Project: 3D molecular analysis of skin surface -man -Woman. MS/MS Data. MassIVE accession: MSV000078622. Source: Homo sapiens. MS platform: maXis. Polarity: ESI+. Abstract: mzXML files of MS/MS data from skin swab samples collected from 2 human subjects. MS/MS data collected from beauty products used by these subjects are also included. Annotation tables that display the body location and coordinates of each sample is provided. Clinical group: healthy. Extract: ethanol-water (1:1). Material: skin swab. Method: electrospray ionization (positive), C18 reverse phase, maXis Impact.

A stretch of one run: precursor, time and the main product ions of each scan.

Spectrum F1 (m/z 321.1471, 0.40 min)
# Peak m/z,Height
97.0664,414
124.1217,440
132.1067,483
141.9338,491
163.0244,405
175.1155,440
181.0941,440
188.0794,578
190.1058,1000
229.1373,396
268.1552,431
285.1105,396
319.1391,414
319.1943,888

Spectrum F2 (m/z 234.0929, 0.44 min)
# Peak m/z,Height
99.0847,487
104.0729,496
105.0742,398
110.0695,416
111.0486,398
152.1236,487
170.1239,496
177.9556,434
186.0477,469
187.1514,567
214.1008,469
216.1295,1000
227.0664,469
229.0230,558

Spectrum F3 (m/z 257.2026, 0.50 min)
# Peak m/z,Height
107.0914,615
118.0970,603
127.1176,590
153.0924,603
154.9597,615
183.0979,747
185.1124,627
197.1236,1000
219.2152,639
228.8214,675
238.2310,807
239.1544,615
240.8802,807
255.0127,639

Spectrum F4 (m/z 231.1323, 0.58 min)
# Peak m/z,Height
99.0609,774
116.0720,830
139.9726,755
151.0453,906
162.9652,1000
172.1102,736
183.1191,906
187.1431,868
188.1164,925
190.9688,717
229.0138,906
229.1505,755
229.1704,962
229.2203,887

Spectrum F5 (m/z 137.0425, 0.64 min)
# Peak m/z,Height
93.0443,830
110.0631,1000
118.0774,812
118.1163,151
121.0451,604
121.9693,679

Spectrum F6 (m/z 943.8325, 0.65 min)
# Peak m/z,Height
147.0580,866
214.0621,750
386.9861,827
463.1495,692
499.0933,673
523.0325,731
558.1505,1000
592.9545,654
703.5606,885
737.9580,673
784.4736,750
796.0383,673
854.7175,712
918.1953,962

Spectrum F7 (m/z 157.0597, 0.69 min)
# Peak m/z,Height
100.0758,342
105.0702,433
109.9002,342
110.0755,500
111.0465,400
112.0327,1000
118.0364,417
125.0036,383
131.0040,417
137.0193,308
139.0395,358
139.0797,500
140.1070,317
141.0911,425

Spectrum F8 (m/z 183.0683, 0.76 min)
# Peak m/z,Height
91.0566,421
100.0797,393
107.0851,421
113.9638,458
116.0383,439
136.0780,570
139.0864,430
141.9619,1000
143.0981,393
145.9308,430
159.9783,411
165.0556,411
181.0808,888
183.0654,421

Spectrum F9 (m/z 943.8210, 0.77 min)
# Peak m/z,Height
249.0597,656
389.8301,1000
473.0190,754
498.4048,623
509.9253,558
547.9521,426
641.9403,426
694.4736,672
758.0328,820
759.9410,705
791.8833,525
793.4691,426
847.9413,459
902.3315,459

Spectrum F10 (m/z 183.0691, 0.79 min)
# Peak m/z,Height
97.0313,549
116.0191,458
120.0429,405
121.1049,626
125.9877,344
141.9610,1000
143.9685,389
148.1149,359
154.9646,359
155.0836,382
159.9733,344
162.0199,374
181.0836,344
183.0662,374

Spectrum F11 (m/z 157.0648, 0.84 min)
# Peak m/z,Height
97.0900,961
98.9719,711
110.0067,615
111.0780,808
112.0281,1000
113.9617,365
117.9456,596
118.0307,289
128.9484,769
134.8705,96
140.0387,846
155.0340,558

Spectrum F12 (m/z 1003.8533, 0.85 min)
# Peak m/z,Height
249.0599,572
321.0071,232
345.1729,239
371.0009,254
722.9301,384
723.5403,254
816.9346,210
852.8984,333
886.1022,246
910.1389,355
926.6045,232
943.9968,1000
944.0889,406
1001.9657,246

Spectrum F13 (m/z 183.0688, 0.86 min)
# Peak m/z,Height
97.9716,423
106.9926,485
123.0463,423
123.1174,474
139.0819,423
140.0035,588
141.9616,784
143.0507,650
143.9400,464
151.0407,536
161.0992,660
165.0078,454
176.1102,505
181.0882,1000

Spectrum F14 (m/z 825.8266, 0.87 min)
# Peak m/z,Height
189.0707,698
455.9785,868
548.4936,925
567.5291,679
570.0163,905
603.9839,887
663.1772,754
667.9781,868
676.8083,566
681.9856,679
738.0787,641
742.8229,585
799.5762,1000
822.3372,604

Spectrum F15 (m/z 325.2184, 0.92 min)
# Peak m/z,Height
141.0912,484
149.0052,400
150.9893,432
187.0754,400
219.2771,558
231.0184,432
235.0592,442
267.1159,610
267.2624,368
283.8588,432
285.2828,1000
305.0154,400
306.1496,463
323.1504,368

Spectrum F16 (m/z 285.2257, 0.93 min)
# Peak m/z,Height
124.1241,875
135.1227,848
194.0024,667
199.0396,862
225.1133,708
225.2349,708
227.0876,1000
229.1316,931
243.0194,695
243.0473,917
247.2541,667
257.2551,764
262.2493,681
269.2605,722

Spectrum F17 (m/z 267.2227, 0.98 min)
# Peak m/z,Height
97.9588,391
147.1138,739
159.0669,513
177.0074,1000
188.0675,374
189.0787,356
194.1200,435
205.0965,356
207.0679,356
211.1386,409
216.1407,374
226.0270,426
265.0672,452
265.1431,417

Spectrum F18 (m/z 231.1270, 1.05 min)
# Peak m/z,Height
81.9562,879
130.0558,652
140.9914,500
144.9587,667
157.9918,576
177.9980,712
182.8204,652
183.1117,712
184.1306,848
202.1287,727
205.0679,667
229.1144,1000
229.1512,682
231.1301,606

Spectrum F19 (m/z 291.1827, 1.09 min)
# Peak m/z,Height
142.1284,940
151.8855,1000
157.0875,700
160.1398,1000
164.9871,780
179.0639,840
244.0876,900
258.8438,800
260.9646,880
273.2193,860
274.2250,900
277.1022,940
277.1818,680
283.9993,780

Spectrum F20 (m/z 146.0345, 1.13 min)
# Peak m/z,Height
103.0784,286
111.1052,397
114.1020,389
123.8470,333
127.0726,413
129.1201,357
130.0104,294
140.0551,286
144.0825,1000
144.1117,79

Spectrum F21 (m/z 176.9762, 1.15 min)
# Peak m/z,Height
116.9706,815
130.1285,685
141.0910,611
149.0147,926
155.0463,1000
158.1119,667
159.0769,648
159.1145,334
161.1293,667
174.9944,685
175.1177,834

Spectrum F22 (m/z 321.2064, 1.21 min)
# Peak m/z,Height
156.8932,363
200.9704,343
206.9449,392
212.2059,471
216.0297,539
221.8960,461
229.0172,1000
241.2047,490
245.0901,373
250.0315,559
261.1933,520
286.0392,422
307.1498,451
319.0846,353

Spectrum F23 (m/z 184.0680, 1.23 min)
# Peak m/z,Height
114.9583,472
117.9392,622
125.9870,830
130.9586,811
136.0870,736
137.0660,547
141.9625,717
145.1099,660
159.9871,1000
162.0355,736
163.0349,754
165.0947,830
165.9012,698
166.0960,792

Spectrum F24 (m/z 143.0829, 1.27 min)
# Peak m/z,Height
97.9706,851
107.0851,809
125.0967,936
126.9897,468
127.0772,574
129.0682,936
140.9800,894
141.0958,1000
141.1644,702

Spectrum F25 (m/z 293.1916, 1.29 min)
# Peak m/z,Height
90.8669,156
102.1029,156
123.0533,153
143.1221,141
154.0593,165
158.1147,132
160.1351,1000
161.0663,144
165.0589,129
182.0814,159
189.0104,168
225.9404,147
273.2184,168
291.1548,138

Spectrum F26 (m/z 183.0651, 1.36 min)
# Peak m/z,Height
97.9713,547
123.0496,595
126.9762,547
141.9613,1000
142.9606,583
143.0457,738
143.8968,536
146.9158,571
147.0847,595
159.9733,905
165.0559,631
165.0969,738
166.0548,583
181.0862,953

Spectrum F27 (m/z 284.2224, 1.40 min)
# Peak m/z,Height
107.0521,400
107.0871,436
121.0895,582
135.1155,382
143.1099,391
153.1316,464
154.0887,391
175.1023,400
191.1064,418
209.1924,500
243.2342,1000
247.2381,400
248.2437,400
257.2547,391

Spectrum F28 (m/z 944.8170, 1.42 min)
# Peak m/z,Height
183.1004,564
292.0278,500
295.8632,500
357.9684,484
496.8731,726
659.9921,1000
725.8116,323
775.4531,419
783.3375,694
821.8452,387
822.4558,387
824.8663,403
850.2264,468
941.4333,532

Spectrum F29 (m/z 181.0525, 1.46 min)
# Peak m/z,Height
113.9659,376
119.0722,453
125.0281,376
125.0659,94
131.9373,410
136.0425,359
141.9632,1000
160.8414,436
165.0919,359

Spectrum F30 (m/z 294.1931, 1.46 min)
# Peak m/z,Height
102.0953,567
140.0434,478
148.9904,467
149.0088,600
160.1345,1000
192.0816,633
207.0077,522
221.0369,545
231.2148,556
235.0464,500
241.1055,545
271.9712,511
275.1973,545
292.1265,522

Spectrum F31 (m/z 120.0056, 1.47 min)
# Peak m/z,Height
100.0140,887
118.0883,1000
118.1597,264

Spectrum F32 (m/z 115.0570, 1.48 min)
# Peak m/z,Height
96.0495,1000
113.0626,720
113.1091,740

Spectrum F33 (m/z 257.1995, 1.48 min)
# Peak m/z,Height
98.9757,769
107.0891,788
131.0062,1000
141.1311,577
195.0609,634
195.1082,634
196.0657,577
197.1177,923
219.2122,731
220.2208,980
225.1061,1000
237.2200,884
241.1115,942
255.1076,673

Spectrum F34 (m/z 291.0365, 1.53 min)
# Peak m/z,Height
102.0947,302
115.0927,330
123.0504,525
139.0415,676
140.0458,268
144.0998,268
147.0437,492
160.1345,1000
163.8999,274
165.1380,268
186.0124,268
188.0647,436
246.1349,318
273.1344,279

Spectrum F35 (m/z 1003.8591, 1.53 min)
# Peak m/z,Height
269.1428,225
455.5148,266
570.4100,335
622.2909,191
656.8924,295
721.9832,272
765.7297,272
866.0967,249
872.2343,237
895.4042,202
943.9977,1000
945.0054,312
945.9825,191
991.4723,306

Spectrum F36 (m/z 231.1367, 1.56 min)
# Peak m/z,Height
116.0770,889
132.0976,852
135.0232,760
147.9600,963
158.9677,833
162.9688,296
181.0971,945
182.0706,1000
189.9336,722
189.9529,611
189.9720,722
190.9664,926
206.0612,667
209.0895,963

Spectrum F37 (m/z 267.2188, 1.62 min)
# Peak m/z,Height
78.9856,1000
177.0171,893
177.0357,768
182.8987,286
209.1121,822
227.2076,607
229.1316,822
229.1587,232
231.1455,911
244.0288,232
249.1448,589
265.1404,750

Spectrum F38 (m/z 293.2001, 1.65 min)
# Peak m/z,Height
91.0699,338
109.9921,331
125.0460,303
139.0392,1000
140.0553,310
147.0486,372
160.1365,986
161.1370,297
183.1087,386
205.1023,303
205.9383,331
207.0607,303
210.1235,338
265.0284,338

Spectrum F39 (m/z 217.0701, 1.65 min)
# Peak m/z,Height
121.0809,200
123.0488,834
146.9738,666
174.9893,483
186.9284,517
201.0184,1000

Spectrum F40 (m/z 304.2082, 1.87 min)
# Peak m/z,Height
137.0651,800
137.1336,336
151.0089,482
187.1081,354
213.8676,391
226.1380,327
227.1927,327
236.1010,455
268.1506,391
270.1669,373
271.1778,391
286.1644,1000
287.1782,318
288.1830,427

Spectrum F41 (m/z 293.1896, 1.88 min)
# Peak m/z,Height
131.8598,343
139.0396,933
140.1142,306
160.1316,284
161.1368,410
181.0462,299
194.0286,388
234.0229,299
235.0952,313
251.7748,381
273.2170,321
278.1073,313
291.0851,1000
291.1343,313

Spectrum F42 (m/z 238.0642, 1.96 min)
# Peak m/z,Height
99.0451,750
138.0866,567
164.9820,650
165.0945,783
175.0313,817
177.0117,700
178.9606,866
180.0459,1000
181.0487,750
190.0514,767
201.1622,550
218.0820,833
219.1620,600
236.1037,600

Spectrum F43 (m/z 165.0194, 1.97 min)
# Peak m/z,Height
120.0166,782
120.0319,273
120.0798,746
125.9846,1000
131.0018,545
149.9735,691

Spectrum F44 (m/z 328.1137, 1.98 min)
# Peak m/z,Height
99.0471,420
146.9761,374
177.0329,430
185.0202,439
208.8559,467
231.0545,402
256.9070,374
267.1547,430
285.2736,654
286.2813,336
303.2796,355
303.3108,402
314.0876,393
326.1543,1000

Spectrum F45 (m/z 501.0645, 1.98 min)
# Peak m/z,Height
123.0818,396
220.8890,541
238.0957,937
269.1231,833
270.0447,1000
374.9329,729
376.7579,438
388.1972,479
443.0532,771
445.1167,708
483.2591,541

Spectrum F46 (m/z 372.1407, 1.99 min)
# Peak m/z,Height
193.0234,559
205.8239,402
225.0824,461
240.1331,451
241.1797,471
267.1677,402
274.2703,392
302.1854,608
327.1407,412
331.1958,353
344.1640,373
351.0099,353
369.1974,441
370.1852,1000

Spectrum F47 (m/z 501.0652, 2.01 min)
# Peak m/z,Height
135.0116,1000
223.0715,726
251.0520,371
269.1298,597
277.2018,629
284.0498,613
284.1471,806
285.1276,581
298.1339,742
339.2123,484
369.1249,436
422.8374,613
487.0249,403
492.8355,516

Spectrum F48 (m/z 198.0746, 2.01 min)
# Peak m/z,Height
124.9770,900
125.0615,667
129.0298,817
151.9396,1000
154.1283,533
158.0795,683
168.1026,550
179.1098,867
180.0593,900
181.0863,467

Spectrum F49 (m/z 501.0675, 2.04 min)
# Peak m/z,Height
158.0921,1000
180.0648,585
194.0647,446
223.0984,554
240.0347,631
242.1205,477
263.9636,539
269.1463,508
284.1429,708
291.1038,631
299.1385,446
317.0508,615
385.0317,415
436.3305,539

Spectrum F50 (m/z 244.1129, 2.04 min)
# Peak m/z,Height
103.0563,298
108.9593,312
131.0908,426
139.1453,291
151.1141,347
159.0721,298
159.1499,291
167.1026,340
183.1013,333
199.0677,333
205.0311,354
211.1403,291
229.1467,319
242.1420,1000

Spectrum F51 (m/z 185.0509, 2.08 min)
# Peak m/z,Height
93.0713,608
96.0262,649
101.9702,554
105.0315,757
123.0820,838
139.0420,554
144.0450,811
149.0027,879
152.8760,636
154.0647,649
156.1363,649
165.0895,662
174.0586,554
183.1048,1000

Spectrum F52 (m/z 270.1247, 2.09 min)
# Peak m/z,Height
111.0823,589
112.0282,600
151.0773,489
151.1189,522
157.0902,522
165.1023,589
177.0092,456
184.9960,589
187.1244,456
199.0115,544
221.0342,522
229.2100,511
230.2205,489
268.1185,1000

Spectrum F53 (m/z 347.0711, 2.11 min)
# Peak m/z,Height
110.0360,172
139.0454,175
146.0609,175
153.0576,235
154.0648,175
185.0832,1000
239.1628,186
267.1811,186
272.0864,182
296.1786,298
305.1059,182
330.1973,295
344.1349,200
345.1489,288

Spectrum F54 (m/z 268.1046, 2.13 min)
# Peak m/z,Height
106.0763,836
107.0646,873
113.9873,800
115.9612,782
147.1186,855
167.0387,782
177.0250,891
184.0984,745
194.9584,782
215.0566,964
216.0501,1000
229.2189,709
231.0244,818
243.9417,945

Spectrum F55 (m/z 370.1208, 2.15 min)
# Peak m/z,Height
123.0312,606
130.0946,1000
139.0725,803
151.0309,530
155.9896,742
159.0771,727
171.0235,561
171.1068,773
243.0039,636
309.2043,561
355.3039,712
368.1681,545
368.2462,530
370.1200,712

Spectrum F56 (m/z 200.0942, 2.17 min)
# Peak m/z,Height
97.1107,429
125.0982,1000
126.1032,352
146.1403,366
148.0434,345
155.0465,317
158.9604,324
167.1160,409
169.0511,465
170.0567,366
170.9871,345
171.1068,317
174.9763,352
182.9795,359

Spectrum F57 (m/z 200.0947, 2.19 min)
# Peak m/z,Height
80.0752,203
96.0262,186
123.0510,178
123.0819,186
125.0971,1000
152.0058,191
152.1089,182
154.1259,212
156.1487,191
165.1009,161
179.0672,191
182.9686,199
183.1369,165
184.1064,275

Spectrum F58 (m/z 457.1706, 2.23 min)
# Peak m/z,Height
212.1099,136
238.0833,115
240.0775,113
240.1224,1000
241.1255,190
244.0627,156
289.0594,131
302.0676,146
307.2087,115
321.0247,141
342.0515,118
414.2423,120
421.1037,113
442.2910,144

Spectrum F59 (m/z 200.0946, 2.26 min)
# Peak m/z,Height
91.0586,659
97.1047,777
105.0764,800
107.0893,565
123.1063,741
125.0989,1000
141.9649,565
159.1398,624
160.9678,588
168.0099,588
176.0810,847
179.0593,565
181.0837,565
193.8014,741

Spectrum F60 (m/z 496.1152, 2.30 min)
# Peak m/z,Height
139.9516,214
151.0748,183
153.0603,187
158.0320,187
185.0836,262
227.0893,259
227.1955,277
253.9776,243
281.1061,240
282.1305,1000
283.1628,229
299.1142,221
313.1574,273
355.1050,187

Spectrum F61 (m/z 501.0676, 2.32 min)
# Peak m/z,Height
113.0035,228
126.9942,267
136.0984,287
204.0689,262
240.1178,218
257.0986,213
260.1713,223
282.1334,1000
284.1465,579
285.1310,218
286.1637,262
397.2888,243
456.2714,228
499.1519,243

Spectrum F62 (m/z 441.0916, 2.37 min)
# Peak m/z,Height
126.1143,682
147.1186,583
159.0795,451
167.0669,605
204.0774,462
217.0722,528
234.0837,473
254.1044,1000
267.9785,528
268.0795,528
291.0120,484
321.1248,528
422.2688,451
430.7607,440

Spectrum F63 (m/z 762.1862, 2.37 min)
# Peak m/z,Height
191.7757,179
263.0782,175
280.1189,186
282.1309,312
283.1382,243
284.1450,224
323.0393,175
370.1466,179
501.1560,1000
502.1645,243
507.0309,175
595.2790,171
703.2449,209
717.3383,186

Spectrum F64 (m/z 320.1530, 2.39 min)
# Peak m/z,Height
112.0134,607
133.1036,619
209.0891,560
217.0458,619
225.1542,667
262.1687,607
266.1773,976
272.0501,738
273.7631,595
280.9123,583
284.1848,869
301.2003,607
314.1549,643
318.2019,1000

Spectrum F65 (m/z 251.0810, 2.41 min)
# Peak m/z,Height
95.0846,632
121.9892,559
138.1094,706
139.0513,574
140.1211,588
149.1333,823
149.9760,1000
153.0874,676
177.1256,647
232.0752,618
233.0221,574
244.0951,956
248.7616,147
249.1478,441

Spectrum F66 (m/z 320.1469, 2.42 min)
# Peak m/z,Height
181.0514,443
195.0834,467
205.1193,402
207.0736,426
251.0615,467
257.1400,500
274.1452,475
284.1849,1000
285.1992,434
286.1636,385
300.1808,459
313.1361,426
317.6674,451
318.1956,434

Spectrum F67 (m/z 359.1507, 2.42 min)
# Peak m/z,Height
141.1076,600
163.0792,529
165.0536,565
169.1338,600
183.0789,553
195.1140,776
207.1395,553
221.1169,529
241.0314,588
252.0432,588
282.1344,612
318.0968,729
357.1865,1000
357.2420,835

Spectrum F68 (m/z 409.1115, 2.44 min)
# Peak m/z,Height
107.0913,620
129.0592,704
185.1232,634
195.1252,676
207.0107,592
242.1115,606
282.0977,704
289.1476,606
309.1656,718
324.2424,648
325.1569,1000
332.2037,606
350.2312,648
362.2099,662

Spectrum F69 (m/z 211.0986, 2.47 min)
# Peak m/z,Height
116.0406,301
130.1195,241
147.0052,259
147.0873,301
149.1315,181
155.0737,139
156.0368,78
167.0748,313
177.0092,410
195.1212,271
209.0812,1000
209.1266,108

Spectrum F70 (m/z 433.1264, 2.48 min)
# Peak m/z,Height
106.9596,253
175.1448,253
186.1157,238
203.1545,238
247.1509,233
314.1940,228
316.1867,238
357.3553,282
389.6852,233
397.2453,238
415.2494,1000
416.1404,248
416.2480,248
417.2545,364

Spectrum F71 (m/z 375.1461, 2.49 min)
# Peak m/z,Height
104.9500,314
119.0550,333
201.1680,327
203.0354,352
211.1490,340
217.1222,327
237.1541,340
253.1189,346
263.1429,321
273.1379,346
283.1688,340
340.2140,321
355.1895,333
357.2367,1000

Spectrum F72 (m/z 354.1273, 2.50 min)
# Peak m/z,Height
95.0516,553
139.0489,518
236.1161,565
261.1449,459
262.1493,577
290.1129,624
295.1278,553
297.1656,588
309.1376,624
313.0692,753
330.7035,471
336.0782,518
336.1877,577
352.1757,1000

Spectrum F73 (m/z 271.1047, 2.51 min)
# Peak m/z,Height
119.0896,402
153.1342,439
167.1132,355
187.8437,533
189.1252,383
193.1142,477
195.1057,430
209.0780,355
211.2067,607
227.9671,477
229.2159,327
244.1562,439
255.1270,346
269.1381,1000

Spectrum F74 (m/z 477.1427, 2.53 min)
# Peak m/z,Height
128.9597,545
188.1084,576
218.0027,464
276.1954,485
282.1093,464
284.1606,475
309.7783,545
388.1464,495
412.2880,475
437.0914,454
443.2378,505
459.2679,1000
461.2888,747
475.3032,505

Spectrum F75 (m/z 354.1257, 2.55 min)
# Peak m/z,Height
166.9795,457
199.0676,438
207.0966,638
208.0199,448
214.1149,505
230.1480,486
232.2664,562
262.1172,476
296.0620,495
321.1748,438
323.1432,429
336.1915,457
338.8460,438
352.1777,1000

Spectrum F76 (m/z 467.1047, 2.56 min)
# Peak m/z,Height
133.0851,448
165.1304,405
209.0862,551
229.1527,431
260.1039,500
268.2002,508
281.1399,414
282.1445,422
287.1526,439
344.1679,431
365.4481,448
409.9919,474
460.9043,508
465.2823,1000

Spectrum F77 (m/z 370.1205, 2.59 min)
# Peak m/z,Height
119.0744,533
133.0668,505
137.0985,449
202.0580,505
226.0150,495
237.0435,533
262.1395,570
270.1657,449
279.0738,505
292.0823,449
316.1053,505
329.1417,467
352.1613,608
368.1701,1000

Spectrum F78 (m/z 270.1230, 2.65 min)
# Peak m/z,Height
99.0550,362
108.0511,369
109.0714,404
112.0513,418
135.1080,397
149.1384,1000
157.0976,525
159.1206,546
177.1282,950
184.0740,383
212.1333,397
213.1461,390
250.0853,383
252.1650,560

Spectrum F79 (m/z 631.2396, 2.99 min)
# Peak m/z,Height
165.0332,301
261.1331,347
271.0695,326
288.1940,286
305.1612,398
315.1963,428
315.2211,265
331.1706,281
332.2016,393
354.1854,1000
370.1594,275
393.2171,286
543.3128,265
629.3021,566

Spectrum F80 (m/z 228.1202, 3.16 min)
# Peak m/z,Height
95.0205,622
107.0871,1000
112.9928,467
128.9596,611
132.0036,511
135.1179,456
136.9913,589
146.0654,533
153.1290,844
169.0871,544
180.0859,489
182.1617,567
197.1206,489
226.1466,511

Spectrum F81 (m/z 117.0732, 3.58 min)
# Peak m/z,Height
88.9888,465
91.0602,1000

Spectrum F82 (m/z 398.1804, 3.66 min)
# Peak m/z,Height
143.0909,505
166.0600,552
188.1247,505
201.0859,486
222.1509,495
225.1272,841
245.1366,495
251.2160,523
328.1999,523
361.1698,682
362.2210,486
369.2477,552
396.1712,523
396.2332,1000

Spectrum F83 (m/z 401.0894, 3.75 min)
# Peak m/z,Height
143.1077,416
222.0857,416
241.0840,424
246.1162,424
263.1686,480
287.2083,560
350.2516,456
366.1218,416
378.0882,432
398.2551,680
399.2012,1000
399.2625,656
399.3000,704
401.0902,440

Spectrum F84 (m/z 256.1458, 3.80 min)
# Peak m/z,Height
97.0978,757
106.0844,857
107.0850,1000
114.0041,729
115.0328,786
121.1035,700
132.9405,700
157.0974,757
163.1498,957
179.1398,700
195.1777,800
208.1628,700
213.0994,871
254.1796,743

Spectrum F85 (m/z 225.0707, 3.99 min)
# Peak m/z,Height
110.9773,902
113.9914,771
129.0907,688
157.9843,688
161.0131,836
165.1226,738
185.1041,984
196.1132,885
206.1181,738
214.1118,771
215.1031,1000
218.1172,721
223.1712,721
223.2022,787

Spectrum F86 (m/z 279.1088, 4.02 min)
# Peak m/z,Height
91.0585,717
103.0582,867
120.8838,733
121.0633,700
135.1318,800
137.1335,817
159.1196,750
183.1193,717
248.1090,1000
251.1214,650
260.1680,600
261.2220,667
262.2266,717
267.1027,733

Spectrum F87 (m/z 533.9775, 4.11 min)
# Peak m/z,Height
133.0860,762
146.1008,424
153.0995,371
164.0527,437
177.1134,1000
203.0747,397
221.1423,411
243.1482,576
323.8622,371
455.8372,397
500.2653,417
514.2983,411
528.8064,371
532.3075,523

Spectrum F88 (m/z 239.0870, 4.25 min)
# Peak m/z,Height
117.0923,283
147.1184,317
149.0656,441
163.0772,1000
164.0864,290
175.0311,310
177.0112,283
182.0944,303
202.1059,297
206.0436,283
214.1495,372
237.1182,283
237.1812,290
237.2118,331

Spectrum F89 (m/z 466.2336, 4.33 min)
# Peak m/z,Height
107.0892,292
133.0920,304
158.1095,327
165.0996,322
215.1865,339
255.0601,292
307.1530,275
337.2542,503
412.2860,1000
424.0578,357
430.2917,597
431.2925,579
463.7583,310
464.2775,281

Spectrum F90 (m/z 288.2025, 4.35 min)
# Peak m/z,Height
144.1020,447
165.1700,1000
167.1723,420
186.9772,455
193.1588,420
194.1670,384
211.1649,438
222.2635,482
233.2043,491
245.1864,473
252.2349,571
253.8853,420
286.1971,420
286.3083,464

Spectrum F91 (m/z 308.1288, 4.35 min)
# Peak m/z,Height
93.0731,241
131.0815,260
147.1201,401
149.0973,443
173.1327,278
177.0169,292
188.1221,316
215.1852,387
231.1966,241
233.1544,382
233.1913,1000
234.1971,410
253.2198,292
280.2274,245
